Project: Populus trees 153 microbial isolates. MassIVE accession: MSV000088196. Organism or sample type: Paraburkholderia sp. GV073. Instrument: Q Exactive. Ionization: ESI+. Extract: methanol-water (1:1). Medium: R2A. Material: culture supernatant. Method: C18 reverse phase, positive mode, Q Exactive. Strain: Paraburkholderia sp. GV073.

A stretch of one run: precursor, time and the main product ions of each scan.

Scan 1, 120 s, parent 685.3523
110.0713 [17] / 116.0705 [12] / 127.0864 [12] / 129.1023 [44] / 143.0815 [22] / 156.0766 [13] / 171.0763 [113] / 189.0871 [20] / 189.1231 [13] / 226.1185 [10] / 228.0978 [72] / 229.1544 [12] / 284.1596 [10] / 285.1196 [32] / 302.1710 [391] / 303.1754 [29] / 313.1867 [22] / 341.1458 [28] / 341.1823 [30] / 356.1927 [29] / 359.1923 [211] / 360.1953 [14] / 384.1877 [28] / 398.1669 [70] / 416.1778 [27] / 416.2137 [29] / 426.1982 [27] / 483.2564 [81] / 511.2510 [75] / 512.2546 [11] / 529.2202 [14] / 529.2614 [1000] / 530.2647 [176] / 685.3582 [22]

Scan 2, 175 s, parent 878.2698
171.0764 [263] / 302.1713 [477] / 337.0594 [174] / 339.0753 [146] / 341.0907 [115] / 344.0290 [142] / 368.0796 [134] / 453.1180 [125] / 456.0931 [115] / 463.1014 [116] / 465.1046 [193] / 480.1526 [180] / 483.1155 [156] / 493.1257 [415] / 511.1366 [117] / 519.1387 [124] / 535.1141 [204] / 535.1573 [238] / 536.1448 [110] / 537.1516 [520] / 543.2764 [144] / 553.1193 [136] / 590.2022 [114] / 597.1489 [150] / 602.2020 [131] / 608.2135 [145] / 619.1812 [198] / 623.1631 [110] / 628.1809 [238] / 641.1744 [255] / 646.1917 [1000] / 647.1940 [225] / 664.2031 [430] / 682.2134 [139] / 726.2388 [163] / 770.2637 [153]

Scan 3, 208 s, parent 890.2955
320.0324 [113] / 348.0266 [168] / 366.0391 [330] / 368.0546 [324] / 368.0763 [73] / 369.1223 [126] / 381.0621 [98] / 383.0649 [608] / 394.0562 [96] / 395.1373 [108] / 405.0487 [139] / 412.0670 [115] / 423.0593 [76] / 423.1200 [243] / 425.1126 [92] / 455.0981 [87] / 485.1191 [161] / 493.1251 [579] / 494.1288 [71] / 500.1216 [91] / 512.1069 [86] / 537.1150 [358] / 537.1500 [90] / 555.1252 [1000] / 556.1292 [134] / 557.1439 [184] / 575.1551 [227] / 581.1404 [98] / 582.1456 [67] / 599.1519 [183] / 643.1743 [97] / 662.2292 [112] / 663.1702 [81] / 691.2000 [95] / 700.2004 [211] / 718.2112 [261]

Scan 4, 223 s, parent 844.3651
136.0755 [24] / 161.0651 [20] / 179.8537 [20] / 283.1010 [134] / 300.1438 [21] / 366.1139 [24] / 367.1223 [130] / 368.1267 [23] / 384.1497 [25] / 392.1183 [29] / 398.1897 [20] / 411.1487 [35] / 452.1757 [26] / 454.2160 [35] / 468.1700 [51] / 469.1764 [34] / 476.7243 [22] / 493.1624 [26] / 557.2422 [293] / 558.2445 [47] / 611.2761 [21] / 612.2727 [19] / 639.2936 [24] / 670.2783 [41] / 683.2873 [129] / 686.3085 [77] / 711.3157 [33] / 724.3074 [43] / 741.3154 [243] / 742.3167 [78] / 756.3353 [30] / 796.3561 [36] / 814.2886 [35] / 814.3674 [1000] / 815.3009 [29] / 815.3710 [288]

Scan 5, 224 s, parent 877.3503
339.0885 [113] / 354.0993 [68] / 370.0942 [47] / 383.1141 [169] / 398.1247 [36] / 415.1153 [281] / 418.1264 [152] / 427.1405 [159] / 452.2090 [70] / 464.2092 [33] / 480.2046 [63] / 481.2426 [33] / 490.1876 [37] / 502.1725 [111] / 508.1971 [150] / 509.1947 [61] / 524.2309 [55] / 526.2087 [183] / 552.2256 [56] / 555.1989 [68] / 568.2566 [39] / 570.2350 [213] / 599.2260 [50] / 614.2601 [133] / 667.2850 [42] / 685.2966 [50] / 686.3839 [109] / 693.2841 [36] / 723.2781 [44] / 730.4117 [95] / 741.2828 [80] / 803.3253 [37] / 833.3725 [37] / 833.4528 [1000] / 834.4549 [220] / 859.4668 [40]

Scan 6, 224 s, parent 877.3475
339.0878 [96] / 370.0941 [40] / 383.1139 [101] / 415.1156 [155] / 418.1261 [117] / 427.1401 [124] / 446.2749 [28] / 452.2090 [50] / 464.2105 [29] / 480.2043 [51] / 481.2428 [26] / 490.1874 [26] / 502.1709 [59] / 508.1985 [108] / 509.1968 [40] / 524.2306 [47] / 526.2086 [124] / 552.2241 [35] / 570.2352 [140] / 571.2375 [38] / 599.2244 [38] / 614.2613 [87] / 667.2853 [40] / 685.2966 [34] / 686.3848 [108] / 693.2811 [35] / 723.2781 [45] / 729.3225 [33] / 730.4080 [103] / 741.2873 [73] / 742.2928 [26] / 803.3286 [25] / 833.4532 [1000] / 834.4550 [223] / 847.3512 [26] / 859.4683 [66]

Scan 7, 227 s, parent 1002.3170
447.0952 [216] / 460.0891 [343] / 475.0974 [99] / 488.0843 [181] / 501.0778 [154] / 501.1163 [121] / 515.1075 [170] / 527.0930 [476] / 529.1095 [107] / 530.0936 [110] / 534.1245 [112] / 545.1055 [586] / 547.1198 [145] / 559.1342 [188] / 567.1229 [184] / 571.1230 [213] / 575.1028 [190] / 578.1507 [97] / 589.1296 [209] / 591.1479 [244] / 597.1431 [157] / 607.1536 [106] / 619.1328 [529] / 635.1719 [140] / 663.1617 [201] / 667.1500 [727] / 668.1545 [152] / 681.1783 [175] / 693.1659 [167] / 711.1767 [1000] / 712.1799 [220] / 755.2034 [341] / 756.2017 [101] / 775.1934 [183] / 795.2575 [193] / 818.2488 [102]

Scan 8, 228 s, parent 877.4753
339.0882 [57] / 354.0994 [19] / 383.1144 [81] / 415.1150 [110] / 418.1264 [79] / 427.1403 [77] / 452.2084 [19] / 480.2035 [27] / 481.2032 [19] / 502.1713 [61] / 503.1779 [17] / 508.1980 [73] / 509.1971 [34] / 524.2288 [30] / 526.2086 [73] / 552.2244 [30] / 555.2001 [28] / 569.2280 [17] / 570.2346 [85] / 571.2396 [33] / 599.2260 [32] / 614.2615 [56] / 615.2654 [22] / 685.2958 [24] / 686.3839 [65] / 711.3137 [18] / 723.2769 [37] / 730.4123 [64] / 741.2836 [48] / 757.3408 [27] / 786.3805 [84] / 787.3824 [56] / 833.4531 [674] / 834.4558 [248] / 859.4674 [26] / 877.4792 [1000]

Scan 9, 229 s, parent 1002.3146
171.0765 [89] / 404.0525 [140] / 447.0935 [167] / 460.0887 [177] / 488.0836 [103] / 501.0796 [141] / 515.1072 [183] / 518.0914 [91] / 527.0951 [432] / 530.0923 [101] / 534.1231 [111] / 545.1050 [571] / 547.1198 [175] / 559.1315 [260] / 567.1238 [158] / 571.1236 [147] / 589.1292 [110] / 591.1469 [206] / 597.1431 [118] / 619.1364 [332] / 620.1406 [102] / 635.1728 [114] / 640.2132 [100] / 658.2261 [89] / 663.1649 [117] / 667.1497 [509] / 668.1530 [164] / 681.1780 [116] / 693.1661 [149] / 696.2054 [105] / 711.1770 [1000] / 712.1765 [168] / 755.2039 [246] / 756.2028 [107] / 780.2687 [98] / 818.2470 [105]

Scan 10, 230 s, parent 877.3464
339.0879 [174] / 370.0945 [80] / 383.1143 [188] / 415.1151 [347] / 418.1261 [187] / 427.1400 [127] / 452.2087 [58] / 480.2033 [92] / 502.1706 [103] / 508.1984 [184] / 508.2330 [41] / 509.1941 [89] / 524.2292 [50] / 526.2081 [162] / 527.2097 [49] / 552.2250 [63] / 555.2006 [52] / 568.2570 [47] / 570.2349 [191] / 599.2255 [67] / 614.2627 [136] / 615.2643 [50] / 675.2703 [50] / 685.2968 [48] / 686.3870 [101] / 723.2756 [111] / 729.3227 [40] / 730.4113 [66] / 741.2908 [91] / 757.3421 [59] / 785.3107 [41] / 786.3779 [197] / 787.3836 [109] / 833.4527 [1000] / 834.4561 [280] / 859.4699 [40]

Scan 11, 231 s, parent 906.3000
337.0590 [173] / 339.0754 [127] / 344.0284 [138] / 368.0772 [139] / 369.1218 [170] / 381.0616 [120] / 453.1175 [119] / 456.0938 [144] / 463.1020 [127] / 465.1053 [209] / 483.1151 [165] / 493.1259 [462] / 508.1848 [139] / 511.1389 [202] / 535.1100 [247] / 537.1516 [693] / 546.1641 [123] / 548.1177 [111] / 553.1194 [164] / 563.1935 [214] / 564.1714 [114] / 597.1476 [136] / 618.2326 [126] / 626.2099 [118] / 630.2333 [298] / 636.2449 [141] / 641.1736 [255] / 647.2108 [210] / 656.2112 [300] / 674.2226 [1000] / 675.2261 [205] / 692.2332 [445] / 710.2427 [126] / 736.2588 [114] / 754.2700 [180] / 798.2957 [180]

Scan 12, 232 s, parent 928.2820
419.0624 [151] / 421.0788 [145] / 434.0730 [191] / 445.0770 [162] / 465.1046 [181] / 475.1006 [249] / 476.0811 [214] / 501.0790 [259] / 501.1152 [676] / 503.0955 [344] / 515.1075 [429] / 518.0942 [438] / 527.0943 [266] / 533.1183 [812] / 545.1052 [802] / 559.1338 [790] / 562.1207 [340] / 575.1027 [873] / 577.1445 [518] / 589.1310 [462] / 603.1582 [306] / 607.1425 [411] / 619.1296 [1000] / 620.1332 [187] / 621.1697 [229] / 633.1575 [385] / 640.2144 [190] / 651.1688 [576] / 652.2151 [203] / 658.2250 [363] / 663.1578 [176] / 676.2357 [208] / 681.1653 [311] / 696.2047 [341] / 714.2160 [383] / 795.2589 [232]

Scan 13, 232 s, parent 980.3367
321.0645 [110] / 337.0589 [156] / 369.1229 [123] / 381.0606 [118] / 412.0672 [117] / 418.0629 [107] / 423.1192 [125] / 456.0944 [157] / 463.1017 [386] / 465.1046 [185] / 483.1157 [179] / 493.1262 [545] / 511.1049 [129] / 530.1096 [185] / 535.1095 [240] / 537.1516 [879] / 538.1573 [160] / 546.1635 [105] / 553.1214 [177] / 567.1624 [185] / 569.1409 [213] / 581.1744 [150] / 585.1732 [238] / 597.1506 [241] / 611.1866 [132] / 618.2330 [136] / 623.1643 [110] / 628.2168 [217] / 629.1981 [121] / 641.1752 [207] / 656.2128 [705] / 657.2184 [170] / 674.2232 [1000] / 675.2257 [197] / 748.2593 [232] / 766.2679 [178]

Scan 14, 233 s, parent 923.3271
337.0581 [125] / 344.0287 [99] / 369.1232 [118] / 412.0682 [113] / 456.0940 [169] / 465.1057 [191] / 483.1170 [130] / 493.1262 [258] / 535.1100 [294] / 537.1514 [445] / 546.1650 [104] / 548.1183 [130] / 553.1199 [163] / 563.1946 [136] / 564.1747 [109] / 597.1478 [242] / 623.1630 [196] / 626.2120 [134] / 630.2341 [233] / 636.2440 [108] / 641.1740 [497] / 647.2124 [122] / 656.2107 [236] / 672.2040 [114] / 674.2227 [1000] / 675.2261 [222] / 692.2331 [468] / 710.2433 [202] / 736.2554 [151] / 754.2700 [283] / 772.2813 [176] / 798.2958 [342] / 799.2981 [101] / 816.3066 [203] / 858.2907 [99] / 876.3042 [261]

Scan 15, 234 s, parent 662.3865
110.0712 [11] / 183.1491 [10] / 211.1440 [17] / 229.1547 [87] / 234.1237 [419] / 235.1272 [35] / 249.1709 [302] / 250.1745 [26] / 251.1504 [10] / 277.1658 [1000] / 278.1694 [88] / 279.1452 [14] / 342.2388 [58] / 362.2549 [58] / 390.2499 [331] / 391.2530 [54] / 618.3969 [11]

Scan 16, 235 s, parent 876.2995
321.0642 [131] / 337.0358 [125] / 337.0595 [222] / 338.1320 [120] / 368.0811 [182] / 369.1214 [153] / 381.0617 [141] / 411.1847 [161] / 423.1203 [239] / 425.1122 [107] / 435.1079 [100] / 449.1367 [106] / 451.1634 [111] / 456.0935 [96] / 463.1031 [103] / 467.1465 [179] / 483.1158 [123] / 493.1262 [623] / 508.1896 [93] / 511.1392 [167] / 528.2517 [155] / 537.1512 [353] / 553.1198 [98] / 563.1932 [194] / 589.2061 [109] / 630.2337 [156] / 647.2120 [186] / 656.2126 [162] / 674.2242 [401] / 675.2260 [100] / 712.3271 [139] / 756.3408 [306] / 757.3406 [219] / 785.3777 [1000] / 786.3804 [785] / 787.3828 [155]

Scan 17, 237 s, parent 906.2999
321.0639 [104] / 337.0590 [195] / 339.0752 [117] / 344.0282 [119] / 368.0770 [124] / 369.1219 [154] / 423.1207 [131] / 453.1179 [118] / 456.0933 [128] / 463.1023 [117] / 465.1047 [200] / 467.1463 [133] / 483.1151 [156] / 493.1259 [442] / 508.1852 [131] / 511.1387 [182] / 535.1098 [218] / 537.1515 [580] / 546.1641 [142] / 553.1196 [183] / 563.1934 [198] / 564.1711 [107] / 597.1479 [164] / 618.2330 [118] / 626.2108 [115] / 630.2338 [276] / 636.2459 [131] / 641.1740 [226] / 647.2111 [227] / 656.2117 [269] / 674.2228 [1000] / 675.2255 [238] / 692.2336 [401] / 710.2424 [120] / 754.2708 [149] / 798.2967 [146]

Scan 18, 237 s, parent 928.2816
434.0732 [146] / 445.0781 [167] / 465.1039 [152] / 475.1002 [221] / 476.0840 [176] / 501.0786 [172] / 501.1154 [604] / 503.0959 [320] / 515.1075 [261] / 518.0942 [438] / 527.0934 [265] / 533.1187 [779] / 545.1056 [634] / 557.0895 [138] / 559.1332 [732] / 562.1212 [386] / 563.1176 [150] / 575.1029 [729] / 577.1443 [503] / 589.1318 [408] / 603.1578 [206] / 607.1422 [386] / 619.1292 [1000] / 620.1324 [157] / 621.1711 [254] / 633.1578 [299] / 637.1406 [178] / 640.2160 [195] / 651.1686 [520] / 652.2173 [149] / 658.2257 [387] / 676.2360 [220] / 681.1651 [221] / 696.2043 [287] / 714.2146 [358] / 795.2571 [242]

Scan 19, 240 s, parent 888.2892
321.0648 [155] / 337.0592 [351] / 339.0750 [167] / 395.1377 [259] / 438.0829 [181] / 449.1355 [1000] / 449.1819 [178] / 450.1371 [137] / 461.1222 [203] / 465.1311 [155] / 467.1460 [360] / 477.1789 [292] / 479.1332 [317] / 488.1603 [153] / 489.1177 [276] / 491.1211 [436] / 493.1622 [152] / 507.1285 [142] / 509.1312 [781] / 519.1414 [777] / 533.1693 [149] / 533.2161 [145] / 534.2009 [452] / 562.1960 [159] / 572.1802 [146] / 589.2075 [217] / 608.2000 [161] / 644.2492 [436] / 656.2484 [296] / 662.2603 [389] / 673.2280 [181] / 682.2278 [401] / 700.2387 [654] / 701.2406 [187] / 718.2493 [288] / 736.2598 [168]

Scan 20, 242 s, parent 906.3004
337.0592 [166] / 344.0282 [111] / 369.1222 [140] / 423.1195 [121] / 453.1180 [120] / 456.0929 [116] / 463.1017 [159] / 465.1053 [152] / 467.1462 [121] / 483.1161 [156] / 493.1261 [406] / 508.1844 [119] / 511.1392 [187] / 535.1101 [208] / 537.1517 [542] / 538.1556 [137] / 546.1641 [155] / 548.1194 [100] / 553.1202 [194] / 563.1929 [239] / 564.1707 [127] / 597.1476 [158] / 618.2338 [112] / 623.1641 [131] / 626.2119 [112] / 630.2345 [245] / 636.2448 [109] / 641.1730 [212] / 647.2116 [213] / 656.2111 [323] / 674.2228 [1000] / 675.2259 [256] / 692.2328 [349] / 693.2368 [103] / 754.2704 [147] / 798.2961 [152]

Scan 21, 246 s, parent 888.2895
321.0644 [220] / 337.0590 [370] / 339.0750 [231] / 353.0556 [295] / 368.1004 [152] / 395.1388 [353] / 438.0833 [242] / 449.1357 [993] / 450.1351 [172] / 461.1222 [264] / 462.1047 [173] / 467.1460 [361] / 477.1779 [282] / 479.1333 [337] / 489.1159 [336] / 491.1204 [462] / 509.1315 [1000] / 510.1349 [175] / 519.1422 [698] / 527.1418 [186] / 534.2006 [648] / 551.2268 [155] / 563.1670 [156] / 589.2067 [222] / 608.2029 [224] / 623.1624 [191] / 644.2488 [608] / 645.2526 [160] / 656.2454 [249] / 662.2585 [412] / 673.2271 [260] / 682.2285 [568] / 700.2377 [679] / 718.2476 [355] / 736.2587 [221] / 780.2845 [194]

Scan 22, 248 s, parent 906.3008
337.0594 [158] / 339.0755 [109] / 368.0797 [119] / 369.1219 [132] / 453.1174 [124] / 456.0939 [172] / 463.1028 [107] / 465.1049 [160] / 467.1466 [113] / 483.1155 [158] / 493.1265 [418] / 508.1852 [159] / 511.1389 [239] / 535.1105 [160] / 537.1517 [558] / 546.1626 [126] / 553.1217 [149] / 563.1937 [224] / 569.1413 [100] / 579.1368 [116] / 597.1477 [189] / 618.2336 [180] / 623.1635 [101] / 626.2094 [118] / 630.2339 [298] / 636.2434 [110] / 641.1747 [233] / 647.2120 [256] / 656.2113 [308] / 674.2229 [1000] / 675.2270 [195] / 692.2338 [397] / 693.2377 [104] / 710.2441 [139] / 754.2706 [159] / 798.2969 [156]

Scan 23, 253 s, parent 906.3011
337.0602 [156] / 339.0751 [102] / 368.0797 [147] / 369.1221 [151] / 395.0652 [120] / 425.1122 [117] / 435.1068 [103] / 453.1174 [110] / 456.0945 [100] / 463.1037 [177] / 465.1062 [183] / 467.1482 [110] / 483.1168 [186] / 493.1262 [453] / 508.1841 [124] / 511.1406 [192] / 535.1094 [200] / 537.1518 [500] / 546.1629 [143] / 553.1199 [174] / 563.1938 [218] / 569.1417 [139] / 579.1381 [115] / 597.1483 [172] / 612.2245 [99] / 623.1641 [154] / 626.2118 [114] / 630.2349 [245] / 641.1739 [251] / 647.2126 [203] / 656.2119 [256] / 674.2231 [1000] / 675.2246 [201] / 692.2333 [379] / 754.2689 [165] / 798.2985 [166]

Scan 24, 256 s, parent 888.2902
280.0382 [229] / 298.0489 [224] / 319.0488 [93] / 320.0572 [327] / 321.0643 [205] / 336.0521 [91] / 336.0749 [117] / 337.0593 [535] / 352.0473 [127] / 352.0707 [289] / 362.0543 [91] / 377.0788 [103] / 394.0799 [93] / 408.0825 [112] / 425.0876 [113] / 447.0952 [264] / 449.1367 [111] / 458.0882 [104] / 465.1059 [778] / 466.1072 [152] / 476.0974 [117] / 483.1162 [185] / 491.1198 [219] / 492.0933 [363] / 508.1000 [127] / 509.1321 [182] / 519.1404 [109] / 535.1110 [1000] / 536.1133 [251] / 553.1209 [187] / 561.1271 [247] / 579.1365 [393] / 593.1668 [92] / 597.1491 [126] / 623.1641 [261] / 641.1730 [128]

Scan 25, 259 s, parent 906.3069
280.0384 [232] / 320.0565 [362] / 337.0600 [358] / 369.1228 [184] / 447.0954 [364] / 465.1057 [869] / 466.1079 [148] / 476.0963 [154] / 483.1160 [346] / 491.1195 [160] / 492.0917 [217] / 493.1255 [313] / 508.1014 [151] / 509.1309 [174] / 511.1411 [189] / 535.1110 [1000] / 536.1133 [425] / 537.1520 [501] / 553.1210 [327] / 561.1250 [239] / 563.1913 [172] / 579.1369 [553] / 580.1381 [305] / 597.1484 [236] / 605.1534 [324] / 606.1572 [149] / 623.1636 [524] / 624.1663 [237] / 630.2334 [239] / 641.1744 [325] / 647.2088 [151] / 656.2105 [331] / 674.2224 [828] / 675.2212 [180] / 692.2339 [444] / 798.2954 [174]

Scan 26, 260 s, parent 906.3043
280.0378 [140] / 320.0564 [303] / 337.0590 [373] / 344.0287 [125] / 352.0461 [129] / 369.1220 [163] / 447.0943 [174] / 456.0938 [153] / 463.1010 [158] / 465.1054 [623] / 466.1071 [131] / 483.1167 [239] / 491.1197 [196] / 492.0909 [292] / 493.1268 [390] / 508.1849 [185] / 511.1362 [198] / 535.1104 [898] / 536.1138 [421] / 537.1522 [521] / 553.1220 [353] / 561.1258 [154] / 563.1907 [226] / 579.1382 [419] / 580.1381 [194] / 597.1488 [248] / 623.1636 [395] / 624.1649 [141] / 630.2329 [325] / 636.2466 [133] / 641.1743 [314] / 647.2111 [156] / 656.2108 [235] / 674.2228 [1000] / 675.2262 [231] / 692.2330 [397]

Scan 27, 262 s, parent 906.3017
337.0591 [299] / 339.0751 [148] / 344.0280 [121] / 368.0780 [161] / 453.1191 [149] / 463.1045 [149] / 465.1060 [355] / 466.1093 [117] / 467.1455 [149] / 483.1157 [147] / 492.0925 [146] / 493.1266 [342] / 508.1869 [139] / 511.1391 [248] / 535.1111 [562] / 536.1124 [166] / 537.1525 [596] / 553.1215 [202] / 563.1913 [211] / 569.1432 [121] / 579.1372 [234] / 597.1482 [198] / 623.1631 [151] / 630.2336 [272] / 636.2454 [144] / 641.1741 [267] / 647.2129 [342] / 656.2117 [333] / 674.2229 [1000] / 675.2250 [211] / 692.2330 [381] / 710.2419 [121] / 718.2496 [159] / 722.2312 [135] / 736.2626 [222] / 798.2987 [122]

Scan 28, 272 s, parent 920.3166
351.0744 [70] / 353.0903 [148] / 358.0443 [102] / 369.1219 [75] / 381.0633 [64] / 412.0677 [75] / 425.1113 [67] / 436.0909 [73] / 450.1055 [67] / 456.0942 [125] / 463.1023 [199] / 467.1333 [87] / 468.1179 [67] / 481.1609 [69] / 493.1158 [211] / 495.1287 [146] / 507.1437 [100] / 525.1519 [148] / 537.1484 [214] / 546.1644 [96] / 551.1680 [98] / 562.1338 [191] / 563.1912 [91] / 569.1794 [173] / 603.2255 [62] / 628.2193 [101] / 632.2499 [109] / 650.2604 [267] / 656.2128 [192] / 670.2279 [107] / 674.2211 [74] / 676.2783 [80] / 688.2387 [1000] / 689.2419 [224] / 706.2493 [359] / 707.2516 [66]

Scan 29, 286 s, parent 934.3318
337.0591 [164] / 339.0756 [172] / 344.0281 [121] / 368.0778 [117] / 395.0648 [114] / 397.1534 [182] / 412.0680 [123] / 453.1171 [129] / 456.0938 [184] / 465.1039 [163] / 467.1469 [114] / 483.1154 [180] / 493.1263 [377] / 511.1389 [201] / 535.1103 [254] / 536.2177 [139] / 537.1519 [583] / 548.1189 [118] / 553.1171 [152] / 574.1935 [122] / 591.2233 [233] / 597.1482 [168] / 641.1742 [300] / 646.2667 [114] / 654.2435 [141] / 658.2642 [323] / 664.2759 [117] / 675.2428 [260] / 684.2428 [320] / 702.2536 [1000] / 703.2563 [228] / 720.2645 [432] / 738.2740 [138] / 764.2905 [143] / 782.3032 [175] / 826.3284 [195]

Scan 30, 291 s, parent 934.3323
320.0560 [110] / 337.0593 [169] / 344.0284 [138] / 368.0798 [124] / 393.0973 [123] / 397.1525 [163] / 451.1996 [135] / 453.1184 [117] / 456.0935 [155] / 463.1034 [133] / 465.1057 [116] / 479.1943 [127] / 483.1161 [148] / 493.1260 [451] / 511.1363 [261] / 535.1123 [287] / 536.2166 [167] / 537.1503 [599] / 553.1197 [181] / 569.1421 [182] / 574.1970 [190] / 581.1794 [112] / 591.2233 [256] / 597.1469 [185] / 623.1633 [116] / 641.1750 [313] / 658.2669 [350] / 675.2418 [256] / 684.2424 [332] / 702.2539 [1000] / 703.2572 [212] / 720.2646 [499] / 721.2710 [105] / 738.2753 [119] / 782.3018 [164] / 904.3298 [128]

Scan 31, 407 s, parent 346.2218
113.0595 [11] / 123.0802 [13] / 296.2951 [91] / 297.2984 [161] / 298.3016 [1000] / 299.3046 [104] / 325.3214 [61] / 326.3250 [20] / 327.3281 [681] / 328.3120 [102] / 328.3313 [79] / 329.3150 [11]

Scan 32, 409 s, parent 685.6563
296.2948 [321] / 297.2984 [29] / 325.3214 [1000] / 326.3054 [37] / 326.3249 [111] / 343.3321 [348] / 344.3354 [51]

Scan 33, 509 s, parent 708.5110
101.0597 [19] / 109.0646 [16] / 109.1011 [16] / 113.0598 [15] / 115.0753 [11] / 121.1011 [15] / 123.0416 [32] / 123.0803 [39] / 155.1067 [13] / 169.0860 [15] / 174.1867 [11] / 194.0071 [12] / 266.0294 [12] / 332.2126 [13] / 358.8957 [12] / 422.9803 [12] / 439.2016 [56] / 495.2290 [19] / 495.2661 [703] / 495.2928 [12] / 495.3035 [23] / 496.2697 [116] / 536.2889 [14] / 551.2839 [12] / 551.3284 [1000] / 552.3322 [255] / 607.3405 [16] / 607.3912 [667] / 608.3950 [178] / 634.4252 [12] / 663.4532 [158] / 664.4553 [49]

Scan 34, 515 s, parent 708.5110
123.0802 [11] / 439.2030 [60] / 495.2658 [692] / 496.2693 [113] / 551.3284 [1000] / 552.3318 [212] / 607.3912 [684] / 608.3945 [165] / 663.4536 [167] / 664.4583 [45]

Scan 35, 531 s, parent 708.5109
111.0805 [16] / 113.0599 [21] / 116.1406 [12] / 123.0806 [24] / 131.8733 [17] / 136.0685 [14] / 145.1835 [15] / 150.8514 [14] / 159.8180 [16] / 182.0696 [16] / 199.0570 [17] / 274.1794 [14] / 439.2028 [55] / 495.2660 [654] / 496.2691 [131] / 551.3284 [1000] / 551.3718 [35] / 552.3317 [233] / 607.3912 [720] / 608.3947 [213] / 663.4520 [142] / 664.4565 [58]
